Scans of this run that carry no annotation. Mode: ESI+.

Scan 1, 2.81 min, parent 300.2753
125.0976 61
132.1294 63
140.1416 103
149.1080 64
152.8566 63
162.0096 59
162.9734 86
180.0629 59
204.0421 69
209.1478 63
220.0796 68
225.0704 93
232.0926 89
237.0209 57
238.0869 112
239.2320 64
240.9866 67
241.8926 64
249.0261 57
253.1349 63
258.9206 65
259.0840 63
263.7365 67
270.1123 59
272.0356 77
277.0244 72
298.1909 60
300.2773 999

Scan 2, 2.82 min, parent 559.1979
132.9863 96
185.7822 92
231.1416 89
238.8566 89
246.8827 91
272.0061 80
275.0836 838
276.0823 250
277.1470 89
278.0787 83
305.0956 178
305.1323 71
306.1099 91
307.0737 76
307.1077 999
308.1092 143
309.1033 71
324.1964 85
328.0994 74
341.2524 83
394.1349 78
453.1352 89
473.6843 98
478.2082 82
478.2517 92
495.5836 80
528.9734 83
532.3108 72

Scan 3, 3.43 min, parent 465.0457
140.0534 365
179.0586 176
275.0800 115
275.9884 81
276.0895 109
279.1680 84
350.0837 75
357.1225 117
359.1241 84
362.4489 80
363.0894 94
375.8537 81
393.1020 365
395.1001 88
402.1676 114
416.1909 104
425.0874 109
427.0626 453
428.0619 109
429.0780 999
430.0826 276
431.0718 758
432.0760 101
436.2176 81
446.0626 82
450.2629 101
463.0405 787
465.0445 830

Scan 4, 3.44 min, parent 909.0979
117.0577 101
148.9888 91
249.0661 123
313.1305 88
355.0760 91
357.1310 117
380.1368 95
395.1031 114
429.0772 742
430.0750 337
431.0743 453
432.0683 164
433.0644 130
452.9018 95
458.1984 91
463.0421 129
465.0539 924
466.0603 268
466.1482 207
467.0510 999
468.0560 136
469.0501 589
469.1486 121
471.0020 102
484.1537 129
486.1663 145
487.1663 95
860.9966 102

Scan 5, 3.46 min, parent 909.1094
191.0707 40
249.0674 63
357.1250 116
393.1008 97
394.1044 65
395.1008 70
427.0710 40
429.0778 626
430.0786 227
431.0765 268
432.0748 227
433.1451 48
446.3277 41
456.2115 43
463.0334 46
465.0544 999
466.0615 291
466.1495 106
467.0521 923
468.0583 213
469.0509 336
470.0568 46
484.1558 63
485.1557 58
486.1549 73

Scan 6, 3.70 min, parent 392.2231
98.0025 49
137.1005 46
140.0537 302
149.0401 49
152.0529 68
154.0724 47
163.0453 48
178.0686 193
180.0794 51
190.0718 89
205.0002 62
218.1016 109
220.0768 49
234.0934 56
235.0900 369
236.0920 97
237.0965 61
237.9264 53
287.1281 54
342.1906 91
343.1890 87
356.2030 275
357.2072 97
358.2031 54
374.2161 999
375.2168 98
376.2220 80
392.2251 62

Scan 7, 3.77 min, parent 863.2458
437.1920 999
437.2704 42
438.1969 231
439.1976 44
453.1666 200
454.1685 42

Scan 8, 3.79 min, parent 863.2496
437.1931 999
438.1953 203
453.1660 294
454.1679 61

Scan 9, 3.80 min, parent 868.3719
135.0458 66
226.9430 74
276.2099 61
283.7787 63
315.0738 57
318.8328 66
425.0544 99
435.5212 60
437.1912 790
438.0375 76
438.1974 214
438.2791 69
447.0569 69
449.0348 58
453.0415 61
453.1659 999
454.1700 226
455.1666 149
457.1340 93
458.0876 71
458.1957 150
465.0781 61
535.0318 61
551.0259 67
601.8951 86
749.4323 74
794.0926 73
816.9899 58

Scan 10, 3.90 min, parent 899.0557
194.0979 73
196.0965 75
217.1553 91
249.0988 82
276.9753 98
377.0711 73
389.0651 126
389.0987 82
390.0758 82
425.0460 480
426.0518 126
426.0967 75
427.0485 182
429.0402 80
429.2286 82
461.0234 999
462.0291 228
462.9660 80
463.0211 880
464.0298 219
465.0166 135
468.8509 78
634.7322 109
724.8245 100
727.2267 91
782.6848 78
785.6663 75
801.3401 100

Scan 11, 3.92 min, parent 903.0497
258.0826 72
274.0781 79
283.7727 55
310.7832 48
316.2307 50
332.1096 49
355.1105 50
389.0702 313
391.0623 48
425.0477 281
426.0559 98
427.0467 284
431.0484 57
461.0263 843
461.2129 48
462.0270 152
462.8201 61
463.0222 999
463.2184 54
464.0266 338
465.0219 337
466.0203 136
467.0172 144
762.5992 48
818.1639 49
867.7093 59
881.0851 49
901.0710 54

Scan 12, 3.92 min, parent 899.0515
107.9826 116
179.0692 84
241.0054 89
271.9703 76
274.0757 94
292.9644 76
296.1408 74
302.0896 94
389.0709 340
390.0686 126
391.0655 92
392.4383 77
397.7547 79
416.2228 81
425.0449 235
426.0560 235
427.0452 225
430.9204 81
458.1967 84
461.0252 999
461.1592 74
462.0259 210
463.0230 821
464.0186 321
465.0263 257
466.0265 77
701.0989 91
735.1582 82

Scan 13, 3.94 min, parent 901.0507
140.0512 60
181.0600 44
210.0249 48
236.0808 43
249.8775 47
302.0667 74
389.0702 184
390.0648 58
391.0649 93
393.0209 56
411.0557 72
423.0976 45
425.0446 371
426.0489 98
427.0479 145
428.0487 61
429.0446 104
430.0538 48
461.0229 908
462.0251 241
463.0190 999
463.0971 51
464.0236 107
465.0170 298
466.0194 99
467.0110 60
481.0359 51
867.2906 48

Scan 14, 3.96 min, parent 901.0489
274.0721 46
302.0749 47
389.0693 104
390.0763 54
391.0708 49
425.0458 227
427.0417 142
429.0374 53
461.0214 999
462.0254 350
463.0208 946
464.0247 197
465.0169 290
466.0184 68

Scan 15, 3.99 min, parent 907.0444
165.0994 42
274.0775 49
325.0931 42
389.0694 111
391.0683 119
425.0480 206
426.0408 86
427.0445 195
438.0384 42
461.0234 367
462.0258 177
463.0218 999
464.0245 163
465.0205 583
466.0183 195
467.0154 219
468.0150 41
468.1631 50
594.3089 43
903.0424 45

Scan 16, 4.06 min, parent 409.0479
121.1033 118
139.0317 116
143.0994 110
178.0676 155
204.0902 114
235.1463 110
252.9960 177
255.0252 103
268.1140 103
304.1802 105
338.1907 157
339.1989 149
343.1259 194
350.9369 110
356.2051 177
357.2076 142
366.8684 105
370.2198 258
371.2205 278
373.2075 118
377.2284 110
384.2022 103
388.1050 129
388.2289 999
389.2318 331
390.2243 146
407.2198 155
409.0529 575

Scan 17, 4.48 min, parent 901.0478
274.0715 45
389.0691 86
391.0742 41
425.0455 292
426.0515 49
427.0442 149
461.0235 831
462.0255 148
463.0205 999
464.0210 106
465.0191 162

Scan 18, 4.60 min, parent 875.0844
141.0524 88
158.9649 86
179.0631 101
185.0587 79
205.0439 81
205.9539 76
249.0700 127
261.3021 84
294.1130 77
339.1235 77
375.0916 345
376.0879 115
377.0827 106
411.0665 477
412.0678 149
413.0590 331
414.0637 153
415.0595 168
430.0403 82
447.0422 999
448.0464 242
448.6830 91
449.0399 899
450.0383 312
451.0393 328
544.0322 86
611.9116 82
836.3586 84

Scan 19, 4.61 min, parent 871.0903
135.0043 61
141.0595 61
249.0983 60
275.0237 67
281.0100 73
292.1028 60
309.2235 68
340.1190 73
355.1101 64
375.0917 286
411.0651 588
413.0642 218
441.9743 84
442.2065 82
444.4336 63
447.0427 999
448.0451 204
448.8497 64
449.0374 682
450.0393 129
451.0428 151
472.8399 64
488.0543 60
506.1342 74
558.2486 63
617.8777 77
715.2909 81
759.8582 60

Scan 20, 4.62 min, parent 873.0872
135.0784 94
140.0530 94
179.0662 92
181.8271 72
197.0338 82
205.0430 104
219.0212 75
333.0894 84
375.0894 200
393.0556 74
395.0734 80
411.0676 311
412.0757 133
413.0653 332
414.0665 127
415.0624 123
446.2441 70
447.0424 883
448.0433 544
449.0393 999
449.0891 91
450.0432 275
451.0340 181
472.1786 72
681.3739 82
756.0294 75
808.2947 77
873.0988 87

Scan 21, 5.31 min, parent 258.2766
68.9579 85
107.9641 66
113.0600 59
124.1270 82
131.0886 98
131.1045 78
135.9658 67
136.9748 78
140.0510 60
144.0655 66
151.1101 57
155.9354 77
158.9293 63
178.9846 57
179.9858 53
189.1613 140
198.1837 56
201.0149 67
207.1791 63
212.1346 54
219.1024 52
229.2368 61
232.2932 77
239.1062 59
239.1493 53
243.9339 66
256.3019 71
258.2774 999

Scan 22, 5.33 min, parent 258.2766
130.9611 56
135.0531 55
146.0670 61
157.9949 48
168.9937 68
169.1230 47
178.9887 46
179.1059 47
179.9698 55
190.1617 55
194.8862 53
197.9709 52
209.0533 62
215.0314 58
222.0448 66
228.9538 43
231.9264 63
234.9395 45
237.1102 51
251.0469 61
256.0854 47
256.2616 47
256.3020 62
258.2775 999

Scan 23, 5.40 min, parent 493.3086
122.0866 89
140.0574 107
154.0671 89
213.0542 97
220.9308 91
225.1123 103
229.0016 87
261.1318 93
274.0845 91
288.9212 109
325.2131 127
353.1105 89
356.8412 89
356.9089 143
375.4377 91
387.0674 117
389.3887 97
424.9139 97
430.2057 99
440.2192 89
448.9133 99
450.0440 95
451.8020 89
453.0326 89
454.8442 87
454.9800 87
461.2157 85
493.3143 999

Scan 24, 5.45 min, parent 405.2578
117.0707 58
129.0163 52
131.0837 68
142.0586 76
178.0629 52
223.0922 61
226.1015 59
252.1068 52
253.1094 65
255.0031 61
276.1406 69
284.1478 50
292.1606 59
294.1437 59
300.1331 63
338.1822 62
338.9402 52
345.0271 61
356.2082 71
357.2018 52
362.0097 56
376.9311 52
383.2045 58
386.2257 63
387.2276 52
405.2556 999

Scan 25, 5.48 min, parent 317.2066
45.0420 36
140.0509 64
159.0550 34
159.9872 32
160.1433 27
190.1177 29
204.8990 35
207.8809 28
214.9205 34
236.7456 26
258.7738 26
267.1674 25
274.2259 25
275.0858 33
285.2226 25
289.7375 27
294.9640 33
297.9210 30
302.0329 27
315.1303 38
315.1962 39
315.2219 116
315.2795 50
315.6825 28
317.2101 999

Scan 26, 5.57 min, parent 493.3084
140.0515 163
220.9385 134
255.0760 85
275.0930 76
288.9205 190
300.9090 88
311.2035 72
315.9892 88
342.8825 74
350.8883 92
353.9705 73
356.9076 104
371.1706 74
374.8588 73
378.1604 78
398.6512 78
406.1721 137
424.1872 150
442.1909 114
444.2004 117
446.1738 93
458.0789 98
469.0993 74
476.0059 86
490.2369 84
491.0160 181
491.2930 97
493.3126 999

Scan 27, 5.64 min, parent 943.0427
179.0605 86
205.0384 54
206.0465 61
245.0757 58
339.2485 53
375.0913 118
376.0991 53
409.0741 66
411.0651 401
412.0699 134
413.0631 263
414.0630 59
447.0419 619
449.0409 210
450.0424 141
450.0948 65
451.0462 54
455.2519 56
482.2556 59
483.0218 999
484.0189 290
485.0181 795
486.0215 206
487.0136 229
488.0144 75
489.0075 78
608.1276 55
649.2584 54

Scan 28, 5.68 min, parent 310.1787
121.1037 58
140.0570 48
141.0550 54
158.0674 66
168.0764 66
196.8133 78
203.0600 74
215.0313 57
222.9471 60
230.2503 52
233.1432 54
236.0266 48
240.9808 52
242.9248 57
251.1413 50
256.9012 60
257.0128 58
260.0847 86
279.0856 69
301.9568 62
308.1157 50
310.1814 999

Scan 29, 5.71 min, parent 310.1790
167.0718 31
197.0228 37
224.9186 40
227.9431 45
231.9021 34
235.1287 35
242.1160 59
245.1445 50
245.8087 50
270.9246 31
274.2661 37
280.1273 30
285.1730 26
288.9455 39
289.1858 50
291.0263 31
310.1809 999

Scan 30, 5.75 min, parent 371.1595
105.0355 74
134.0120 120
145.9346 109
156.9858 74
193.0816 80
203.0372 89
218.9123 75
227.1324 75
230.8636 85
241.8526 77
266.9620 94
287.1214 75
309.0489 74
310.0433 89
310.3132 97
310.9200 85
310.9550 90
321.0333 94
326.0564 74
326.1812 80
327.1932 75
329.0665 112
333.6817 82
335.0694 94
338.0656 74
355.3168 80
356.2852 79
371.1642 999

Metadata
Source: Cyanobacteria
Acquired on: maXis
Preparation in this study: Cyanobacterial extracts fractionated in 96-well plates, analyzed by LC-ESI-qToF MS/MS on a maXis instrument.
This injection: method: LC-ESI-qToF MS/MS, maXis
Study: Cyanobacteria
